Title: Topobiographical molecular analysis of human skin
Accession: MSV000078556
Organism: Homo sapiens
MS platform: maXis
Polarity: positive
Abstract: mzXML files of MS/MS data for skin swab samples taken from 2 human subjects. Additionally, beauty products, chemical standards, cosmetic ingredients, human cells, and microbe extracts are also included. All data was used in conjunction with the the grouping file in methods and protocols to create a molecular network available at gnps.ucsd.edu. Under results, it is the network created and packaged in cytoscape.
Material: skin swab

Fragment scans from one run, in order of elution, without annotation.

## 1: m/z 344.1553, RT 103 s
Very strong (over 70%): 163.073
Medium (10 to 30%): 105.032; 164.076
Weak (up to 10%): 106.034; 165.078; 169.019; 171.102; 181.054; 181.080; 185.086; 205.047; 232.041; 281.114; 302.337; 307.186

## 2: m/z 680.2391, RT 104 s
Very strong (over 70%): 337.104; 365.134
Medium (10 to 30%): 338.105; 366.140
Weak (up to 10%): 79.977; 197.005; 198.017; 223.066; 232.993; 261.042; 298.285; 313.025; 323.214; 329.837; 367.140; 395.003; 420.065; 651.549

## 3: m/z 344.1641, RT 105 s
Very strong (over 70%): 163.074
Strong (30 to 70%): 105.033
Medium (10 to 30%): 164.078; 185.079
Weak (up to 10%): 106.035; 171.098; 193.062; 202.074; 207.067; 217.152; 265.137; 270.916; 283.026; 299.069; 309.088; 313.099; 325.095; 327.210

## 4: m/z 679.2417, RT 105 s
Very strong (over 70%): 365.134
Strong (30 to 70%): 337.104; 366.137
Medium (10 to 30%): 338.108
Weak (up to 10%): 149.056; 253.004; 339.112; 339.219; 339.365; 341.221; 367.137; 368.141; 375.948; 383.118; 403.117; 417.092; 539.128; 651.585

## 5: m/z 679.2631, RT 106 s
Very strong (over 70%): 365.134
Strong (30 to 70%): 337.102; 366.136
Medium (10 to 30%): 338.111; 367.140
Weak (up to 10%): 223.095; 267.145; 299.113; 319.069; 326.164; 338.155; 339.118; 343.148; 364.746; 391.101; 458.104; 467.105; 554.984

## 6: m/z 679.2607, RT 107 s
Very strong (over 70%): 365.133
Strong (30 to 70%): 337.102
Medium (10 to 30%): 338.106; 366.138
Weak (up to 10%): 105.034; 111.044; 279.004; 299.038; 317.059; 335.186; 339.106; 367.134; 404.112; 421.015; 479.258; 481.105; 584.143; 591.136

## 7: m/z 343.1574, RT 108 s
Very strong (over 70%): 163.074
Strong (30 to 70%): 105.033
Medium (10 to 30%): 164.076
Weak (up to 10%): 106.040; 115.054; 153.064; 163.035; 181.080; 224.058; 233.069; 254.099; 255.006; 256.033; 257.090; 291.240; 296.020; 311.024; 313.201

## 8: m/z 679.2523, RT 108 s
Very strong (over 70%): 337.103; 365.134
Medium (10 to 30%): 338.105; 366.139
Weak (up to 10%): 105.031; 123.042; 156.980; 291.081; 299.058; 339.116; 344.139; 367.144; 375.093; 381.074; 383.955; 521.025; 581.034; 598.157

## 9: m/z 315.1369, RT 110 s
Very strong (over 70%): 149.058
Strong (30 to 70%): 105.031
Medium (10 to 30%): 150.062; 177.091; 313.160
Weak (up to 10%): 96.080; 106.038; 166.095; 169.089; 178.097; 184.057; 209.078; 215.021; 217.093; 234.084; 244.003; 245.078; 246.044

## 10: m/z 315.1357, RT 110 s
Very strong (over 70%): 149.059
Strong (30 to 70%): 105.033
Medium (10 to 30%): 106.036; 150.061
Weak (up to 10%): 151.058; 152.064; 167.073; 177.090; 189.004; 191.084; 218.081; 221.078; 226.021; 226.966; 256.975; 279.230; 281.099; 313.160

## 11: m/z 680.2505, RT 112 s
Very strong (over 70%): 365.135
Strong (30 to 70%): 337.104
Medium (10 to 30%): 338.105; 366.135
Weak (up to 10%): 142.976; 207.099; 216.113; 277.032; 293.964; 335.851; 338.706; 340.113; 360.986; 367.139; 439.077; 439.206; 504.164; 670.673

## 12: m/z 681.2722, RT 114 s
Very strong (over 70%): 365.133
Strong (30 to 70%): 337.104; 366.135
Medium (10 to 30%): 338.105
Weak (up to 10%): 115.041; 123.042; 165.052; 183.071; 186.082; 213.110; 229.065; 237.954; 272.130; 288.982; 367.142; 383.137; 398.044; 475.080

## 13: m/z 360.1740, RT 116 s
Very strong (over 70%): 163.074
Strong (30 to 70%): 105.032; 164.075
Weak (up to 10%): 95.945; 98.011; 104.872; 105.050; 106.037; 125.059; 139.043; 155.080; 194.973; 233.074; 234.023; 296.034; 308.193; 320.075; 340.190

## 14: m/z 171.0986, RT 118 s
Very strong (over 70%): 171.098
Medium (10 to 30%): 169.049
Weak (up to 10%): 108.019; 109.029; 110.032; 110.975; 111.003; 121.050; 126.028; 137.030; 141.052; 150.016; 154.030; 155.105; 159.054; 159.071; 160.051; 169.084

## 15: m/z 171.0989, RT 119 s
Very strong (over 70%): 171.098
Medium (10 to 30%): 126.032; 141.052; 169.047
Weak (up to 10%): 95.048; 95.085; 103.040; 109.028; 109.065; 111.008; 111.042; 112.986; 124.083; 125.059; 132.003; 139.037; 155.098; 169.083

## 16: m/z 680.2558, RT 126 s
Very strong (over 70%): 365.135
Strong (30 to 70%): 337.102
Medium (10 to 30%): 338.106; 366.139
Weak (up to 10%): 105.070; 185.082; 189.130; 201.123; 239.041; 286.082; 367.139; 369.118; 388.139; 403.121; 443.123; 517.655; 641.057; 644.111

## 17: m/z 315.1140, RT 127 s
Very strong (over 70%): 149.059
Medium (10 to 30%): 105.031; 123.042; 177.092; 197.074; 209.079
Weak (up to 10%): 105.007; 134.074; 150.063; 163.078; 184.057; 194.056; 205.050; 205.124; 219.101; 285.692; 297.105; 313.156

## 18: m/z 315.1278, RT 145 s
Very strong (over 70%): 149.058
Strong (30 to 70%): 105.032
Medium (10 to 30%): 177.093; 283.157; 313.159
Weak (up to 10%): 106.036; 115.049; 124.043; 137.064; 151.036; 165.090; 165.126; 185.129; 187.068; 205.104; 252.090; 253.013; 261.112

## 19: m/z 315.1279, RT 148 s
Very strong (over 70%): 149.059
Strong (30 to 70%): 105.032
Medium (10 to 30%): 150.062; 177.086
Weak (up to 10%): 106.036; 127.075; 137.057; 143.083; 152.108; 153.090; 183.065; 191.013; 244.114; 264.127; 281.141; 299.118; 299.175; 313.162

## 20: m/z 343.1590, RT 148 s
Very strong (over 70%): 105.032; 163.074
Medium (10 to 30%): 164.078; 181.048
Weak (up to 10%): 106.034; 109.017; 117.000; 122.104; 123.043; 177.095; 184.051; 199.057; 203.998; 243.090; 245.131; 250.073; 325.092; 341.187

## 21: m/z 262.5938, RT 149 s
Very strong (over 70%): 209.151; 251.085; 260.092
Strong (30 to 70%): 119.084; 145.100; 157.059; 173.063; 175.075; 179.069; 187.109; 190.999; 191.051; 205.104; 224.130; 225.146; 226.062; 247.224; 256.090

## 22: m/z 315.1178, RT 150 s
Very strong (over 70%): 149.058
Strong (30 to 70%): 105.033
Medium (10 to 30%): 150.061; 175.076; 177.093; 313.158
Weak (up to 10%): 105.070; 115.049; 117.054; 141.092; 157.151; 183.038; 243.035; 261.111; 269.124; 279.081; 286.133; 313.104

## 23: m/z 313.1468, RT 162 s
Very strong (over 70%): 149.059
Medium (10 to 30%): 105.032; 115.052; 151.037; 177.091
Weak (up to 10%): 120.078; 150.065; 169.047; 193.082; 203.164; 231.132; 233.107; 239.031; 249.079; 253.128; 267.151; 295.074; 311.176

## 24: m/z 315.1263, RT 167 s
Very strong (over 70%): 149.058
Strong (30 to 70%): 105.032
Medium (10 to 30%): 150.064; 151.038; 265.144
Weak (up to 10%): 118.978; 123.073; 143.107; 169.125; 178.091; 179.102; 181.052; 211.073; 227.986; 235.043; 267.096; 272.048; 279.136

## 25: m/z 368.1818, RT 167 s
Very strong (over 70%): 236.138; 366.137
Medium (10 to 30%): 148.051; 218.126; 237.138; 365.135
Weak (up to 10%): 129.055; 136.054; 137.092; 149.060; 166.085; 195.073; 246.147; 252.087; 281.057; 317.186; 349.170; 351.227

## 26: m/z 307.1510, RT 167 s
Very strong (over 70%): 307.149
Medium (10 to 30%): 305.135
Weak (up to 10%): 109.029; 141.092; 151.114; 165.088; 167.069; 181.051; 186.129; 201.110; 202.117; 219.104; 220.021; 232.990; 259.112; 273.176; 289.137; 292.176

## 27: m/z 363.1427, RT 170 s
Very strong (over 70%): 163.072; 189.088; 361.166
Strong (30 to 70%): 102.045; 164.073; 165.064; 165.081; 167.066; 181.082; 190.093; 253.092; 274.026; 284.853; 285.109; 313.103; 315.117; 317.139
Medium (10 to 30%): 150.053

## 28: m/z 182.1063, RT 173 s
Very strong (over 70%): 163.132
Strong (30 to 70%): 182.105
Medium (10 to 30%): 107.070; 164.135
Weak (up to 10%): 108.072; 126.045; 129.020; 131.036; 141.956; 154.074; 163.026; 165.089; 180.072

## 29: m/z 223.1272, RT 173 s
Very strong (over 70%): 223.127
Medium (10 to 30%): 105.068; 163.131; 165.093; 175.064; 194.103; 203.107; 207.135; 214.120; 221.111
Weak (up to 10%): 108.994; 127.113; 142.062; 155.112; 172.083; 181.078; 190.093; 202.083

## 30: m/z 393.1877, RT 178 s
Very strong (over 70%): 393.187
Weak (up to 10%): 109.073; 115.073; 123.044; 131.052; 149.022; 149.042; 163.068; 177.091; 209.078; 228.100; 245.094; 251.042; 277.055; 309.105; 320.025; 347.182; 391.680

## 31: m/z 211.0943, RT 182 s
Very strong (over 70%): 211.092
Strong (30 to 70%): 149.059; 167.071
Medium (10 to 30%): 105.028; 107.084; 109.100; 121.062; 133.102; 135.115; 137.097; 151.113; 153.087; 177.054; 181.089; 195.098; 205.070; 209.079; 209.187

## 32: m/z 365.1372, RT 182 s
Very strong (over 70%): 365.133
Weak (up to 10%): 101.069; 111.082; 139.064; 165.016; 167.069; 181.053; 181.086; 185.105; 210.763; 217.090; 243.097; 249.110; 263.087; 271.080; 291.159; 363.147; 363.176

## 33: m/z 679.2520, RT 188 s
Very strong (over 70%): 365.135
Strong (30 to 70%): 337.104
Medium (10 to 30%): 335.183; 338.104; 366.136
Weak (up to 10%): 101.069; 107.049; 181.048; 188.013; 195.104; 337.159; 344.099; 351.173; 365.197; 367.143; 367.213; 449.692; 461.656

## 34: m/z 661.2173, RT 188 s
Very strong (over 70%): 181.048
Medium (10 to 30%): 151.040; 177.054; 182.049; 237.051; 301.104; 319.117; 320.118; 343.100; 344.100; 365.133; 403.135
Weak (up to 10%): 200.070; 302.113; 327.142; 367.212; 411.243; 423.160

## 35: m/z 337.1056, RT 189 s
Very strong (over 70%): 337.103
Medium (10 to 30%): 335.181
Weak (up to 10%): 107.046; 151.074; 163.109; 185.040; 196.127; 197.136; 209.075; 224.151; 231.113; 246.147; 250.842; 254.102; 273.095; 301.164; 318.242; 320.103

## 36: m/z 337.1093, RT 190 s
Very strong (over 70%): 335.180
Medium (10 to 30%): 107.046; 202.060; 251.122; 258.083; 267.086; 335.142
Weak (up to 10%): 110.097; 115.071; 133.026; 139.036; 197.075; 216.037; 216.081; 220.992; 234.096; 238.040; 285.172

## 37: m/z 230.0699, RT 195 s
Very strong (over 70%): 149.059
Strong (30 to 70%): 105.033; 211.095
Medium (10 to 30%): 212.097; 230.067
Weak (up to 10%): 96.093; 106.036; 109.098; 123.044; 150.061; 152.990; 160.988; 163.027; 173.096; 195.140; 198.064; 209.063; 213.100

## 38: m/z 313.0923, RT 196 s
Very strong (over 70%): 149.058
Strong (30 to 70%): 105.033
Medium (10 to 30%): 151.039
Weak (up to 10%): 121.061; 125.095; 149.136; 150.059; 155.068; 177.091; 182.068; 183.125; 229.071; 237.090; 293.045; 295.152; 295.186; 297.149; 311.182

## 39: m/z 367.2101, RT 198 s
Very strong (over 70%): 365.134
Strong (30 to 70%): 367.207
Medium (10 to 30%): 251.123; 309.166; 365.192
Weak (up to 10%): 107.095; 160.051; 181.086; 195.097; 205.131; 221.116; 243.095; 252.126; 278.131; 291.152; 293.138; 364.074; 365.088

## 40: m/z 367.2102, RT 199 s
Very strong (over 70%): 365.135
Strong (30 to 70%): 367.208
Medium (10 to 30%): 251.124; 309.167
Weak (up to 10%): 105.069; 135.075; 167.069; 183.108; 184.008; 243.096; 252.127; 265.141; 291.156; 293.135; 304.066; 310.167; 315.242; 365.190

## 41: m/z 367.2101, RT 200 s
Very strong (over 70%): 365.134
Strong (30 to 70%): 367.208
Medium (10 to 30%): 251.124; 365.191
Weak (up to 10%): 117.069; 131.086; 155.040; 179.094; 181.099; 201.080; 208.078; 243.099; 243.165; 252.130; 291.152; 293.135; 309.167; 337.106

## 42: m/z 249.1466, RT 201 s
Very strong (over 70%): 249.145
Medium (10 to 30%): 129.073; 147.116
Weak (up to 10%): 105.033; 115.040; 141.071; 147.010; 164.047; 167.071; 174.141; 187.081; 207.073; 211.066; 216.005; 229.126; 232.079; 233.081; 239.059

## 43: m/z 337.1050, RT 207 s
Very strong (over 70%): 337.103
Medium (10 to 30%): 335.179
Weak (up to 10%): 95.085; 110.107; 113.111; 148.043; 165.092; 185.116; 205.044; 207.142; 237.074; 258.082; 275.080; 279.127; 297.102; 301.150; 315.051; 335.143

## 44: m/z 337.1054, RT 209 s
Very strong (over 70%): 337.104
Medium (10 to 30%): 335.179
Weak (up to 10%): 109.102; 111.065; 128.056; 129.066; 143.081; 162.143; 175.082; 209.078; 211.138; 227.113; 230.122; 257.070; 258.127; 313.134; 317.186; 318.075

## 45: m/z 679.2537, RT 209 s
Very strong (over 70%): 365.135
Strong (30 to 70%): 181.048; 337.104; 338.105; 366.140
Medium (10 to 30%): 105.034; 151.040; 297.104; 313.093; 319.072; 335.137; 335.181; 335.237; 337.204; 365.191; 367.138; 373.116; 447.149

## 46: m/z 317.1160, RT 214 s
Very strong (over 70%): 149.058
Medium (10 to 30%): 105.032; 106.035; 107.048; 109.100; 150.059; 177.090; 299.144; 317.113
Weak (up to 10%): 155.023; 183.098; 201.007; 251.088; 281.182; 289.076; 293.031; 298.175; 315.178

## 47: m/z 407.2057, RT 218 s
Very strong (over 70%): 407.201
Medium (10 to 30%): 251.126; 293.135
Weak (up to 10%): 101.062; 125.099; 133.030; 142.862; 149.093; 155.103; 235.125; 275.271; 283.114; 291.160; 302.192; 322.089; 355.158; 405.175; 405.216

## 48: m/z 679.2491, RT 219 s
Very strong (over 70%): 365.134
Strong (30 to 70%): 337.101; 366.135
Medium (10 to 30%): 105.070; 231.068; 265.143; 337.195; 365.191
Weak (up to 10%): 137.057; 157.101; 190.075; 335.179; 367.210; 370.969; 393.893; 433.257; 501.315; 550.315

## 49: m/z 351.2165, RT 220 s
Very strong (over 70%): 351.212
Medium (10 to 30%): 349.195
Weak (up to 10%): 109.062; 139.113; 145.100; 151.096; 177.026; 182.053; 202.091; 214.130; 230.074; 259.169; 265.095; 291.172; 312.160; 319.115; 333.207; 349.158

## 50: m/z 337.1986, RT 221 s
Very strong (over 70%): 337.195
Medium (10 to 30%): 303.201; 335.180
Weak (up to 10%): 115.039; 147.080; 149.094; 151.068; 172.114; 176.075; 195.104; 213.171; 247.074; 253.149; 260.092; 285.067; 298.206; 319.193; 335.143

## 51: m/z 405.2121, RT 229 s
Very strong (over 70%): 223.079
Strong (30 to 70%): 197.010; 311.121; 387.197
Medium (10 to 30%): 105.032; 160.991; 179.001; 191.139; 213.111; 213.139; 214.075; 215.019; 216.019; 217.141; 231.119; 232.081; 373.220; 388.208

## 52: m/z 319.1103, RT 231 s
Very strong (over 70%): 105.032; 195.100
Strong (30 to 70%): 123.042; 177.090; 267.030
Medium (10 to 30%): 163.007; 178.090; 179.000; 197.101; 212.980; 222.060; 223.042; 231.077; 235.003; 269.028; 296.174; 303.205; 317.175

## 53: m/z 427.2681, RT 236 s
Very strong (over 70%): 427.266
Medium (10 to 30%): 151.070; 163.068; 208.081; 216.054; 232.120; 233.080; 234.082; 265.185; 273.167; 277.128; 425.241
Weak (up to 10%): 181.126; 183.098; 223.151; 306.127; 377.217; 425.760

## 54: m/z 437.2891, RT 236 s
Very strong (over 70%): 437.285
Medium (10 to 30%): 227.122; 435.236; 435.265
Weak (up to 10%): 95.086; 136.955; 157.101; 177.091; 211.089; 224.130; 237.108; 272.077; 310.722; 336.186; 351.119; 359.272; 381.244; 435.201

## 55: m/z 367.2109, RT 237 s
Very strong (over 70%): 365.133
Medium (10 to 30%): 367.210
Weak (up to 10%): 110.066; 116.998; 127.111; 181.088; 183.111; 209.083; 225.077; 233.151; 237.117; 243.093; 246.097; 249.204; 250.112; 272.113; 349.270; 365.193

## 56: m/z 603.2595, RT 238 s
Very strong (over 70%): 365.135
Medium (10 to 30%): 261.109; 366.138
Weak (up to 10%): 109.062; 156.084; 180.110; 229.158; 262.115; 275.835; 311.157; 323.087; 365.183; 365.238; 367.147; 386.116; 409.207; 562.169; 595.635

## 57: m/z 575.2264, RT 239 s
Very strong (over 70%): 337.104
Strong (30 to 70%): 261.109
Medium (10 to 30%): 209.112; 262.108; 338.107; 340.063
Weak (up to 10%): 105.037; 121.064; 158.060; 207.143; 258.098; 335.173; 339.114; 341.151; 366.232; 370.797; 459.160; 515.203

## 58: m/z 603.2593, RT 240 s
Very strong (over 70%): 365.134
Medium (10 to 30%): 261.108; 366.138
Weak (up to 10%): 95.086; 191.079; 197.131; 262.110; 310.119; 336.175; 363.176; 364.176; 365.192; 366.081; 367.135; 383.238; 387.146; 483.764; 583.869

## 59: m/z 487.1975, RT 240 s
Very strong (over 70%): 325.141
Strong (30 to 70%): 326.143
Medium (10 to 30%): 178.060; 447.168; 469.278; 485.232; 487.196
Weak (up to 10%): 130.039; 146.033; 163.111; 177.048; 178.997; 191.072; 245.077; 249.142; 261.107; 451.258; 453.221

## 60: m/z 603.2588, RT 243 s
Very strong (over 70%): 365.134
Strong (30 to 70%): 261.109
Medium (10 to 30%): 366.135
Weak (up to 10%): 167.070; 167.105; 173.127; 204.970; 255.158; 263.108; 312.101; 337.686; 363.172; 363.213; 365.188; 367.139; 368.114; 411.676; 599.562

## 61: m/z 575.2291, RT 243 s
Very strong (over 70%): 337.104
Strong (30 to 70%): 261.109
Medium (10 to 30%): 262.110; 338.106; 340.074; 358.082
Weak (up to 10%): 133.104; 167.065; 193.046; 248.154; 263.116; 297.225; 335.179; 373.162; 430.144; 431.717; 456.701; 544.324

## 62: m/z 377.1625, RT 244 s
Very strong (over 70%): 258.100
Weak (up to 10%): 105.033; 160.989; 173.048; 179.001; 197.010; 197.081; 209.064; 215.020; 259.101; 260.096; 277.074; 295.083; 313.097

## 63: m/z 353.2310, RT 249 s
Very strong (over 70%): 353.229
Strong (30 to 70%): 351.209
Medium (10 to 30%): 351.129
Weak (up to 10%): 98.972; 109.067; 109.110; 118.035; 131.078; 152.071; 202.176; 217.110; 245.109; 251.163; 256.080; 275.160; 298.127; 323.094; 351.177

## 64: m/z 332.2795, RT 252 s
Very strong (over 70%): 149.059
Medium (10 to 30%): 105.033; 314.271
Weak (up to 10%): 106.073; 115.074; 121.063; 123.117; 134.037; 141.071; 149.095; 175.074; 185.067; 210.085; 230.095; 297.165; 313.127; 315.164; 316.266

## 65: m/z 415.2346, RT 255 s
Very strong (over 70%): 415.231
Medium (10 to 30%): 105.031; 107.085; 125.094; 171.101; 209.152; 227.127; 261.109; 262.110; 361.234; 397.219; 413.221
Weak (up to 10%): 192.083; 248.116; 267.132; 325.217; 334.188; 337.136

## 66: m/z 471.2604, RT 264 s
Very strong (over 70%): 471.254
Medium (10 to 30%): 171.106; 191.102; 227.128; 228.133; 245.137; 247.127; 261.107; 283.151; 453.245
Weak (up to 10%): 133.065; 145.097; 153.088; 209.152; 233.072; 247.081; 249.148; 262.111

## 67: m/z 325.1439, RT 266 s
Very strong (over 70%): 325.142
Medium (10 to 30%): 121.104; 133.062; 137.058; 177.051; 185.096; 191.071; 193.083; 232.105; 285.279
Weak (up to 10%): 107.047; 161.061; 178.058; 193.118; 289.175; 290.179; 291.192; 323.182

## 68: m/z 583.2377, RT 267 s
Very strong (over 70%): 583.235
Medium (10 to 30%): 128.063; 131.082; 153.125; 456.182; 523.205; 580.354; 581.291; 581.356
Weak (up to 10%): 115.060; 151.078; 168.092; 197.114; 207.030; 215.141; 217.143; 221.146; 467.677

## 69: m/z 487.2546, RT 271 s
Very strong (over 70%): 469.241
Strong (30 to 70%): 227.126; 245.137; 299.148; 451.231
Medium (10 to 30%): 147.047; 179.103; 225.110; 228.128; 246.140; 283.155; 452.231; 470.248; 471.245
Weak (up to 10%): 107.086; 123.123; 149.095; 451.264

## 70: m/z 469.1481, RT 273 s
Very strong (over 70%): 469.146
Weak (up to 10%): 151.113; 195.101; 231.119; 233.074; 261.105; 262.107; 286.133; 297.181; 313.053; 317.215; 351.205; 351.701; 435.248; 435.279; 466.245; 467.206; 467.261

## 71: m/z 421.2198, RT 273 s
Very strong (over 70%): 421.217
Medium (10 to 30%): 385.250; 386.265; 419.221; 419.247; 419.275
Weak (up to 10%): 109.098; 125.095; 149.134; 177.094; 185.140; 200.140; 223.134; 224.246; 233.114; 277.141; 363.217; 384.212

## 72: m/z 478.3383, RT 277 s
Very strong (over 70%): 478.336
Strong (30 to 70%): 316.283
Weak (up to 10%): 91.052; 119.083; 165.052; 183.099; 206.090; 238.138; 278.145; 280.266; 298.277; 317.214; 317.290; 324.125; 342.231; 425.321; 461.331; 476.275

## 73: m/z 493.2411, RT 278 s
Very strong (over 70%): 273.168
Strong (30 to 70%): 401.216; 473.273
Medium (10 to 30%): 101.059; 111.043; 201.110; 274.171; 402.219; 474.276; 493.242
Weak (up to 10%): 129.052; 183.101; 202.114; 255.155; 275.175; 403.217; 475.278; 491.260

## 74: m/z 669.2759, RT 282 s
Very strong (over 70%): 669.273
Medium (10 to 30%): 227.143; 316.280; 609.260; 666.393; 667.359
Weak (up to 10%): 141.065; 169.098; 173.093; 183.119; 219.140; 298.275; 349.203; 369.172; 631.343; 637.317; 651.367; 665.349
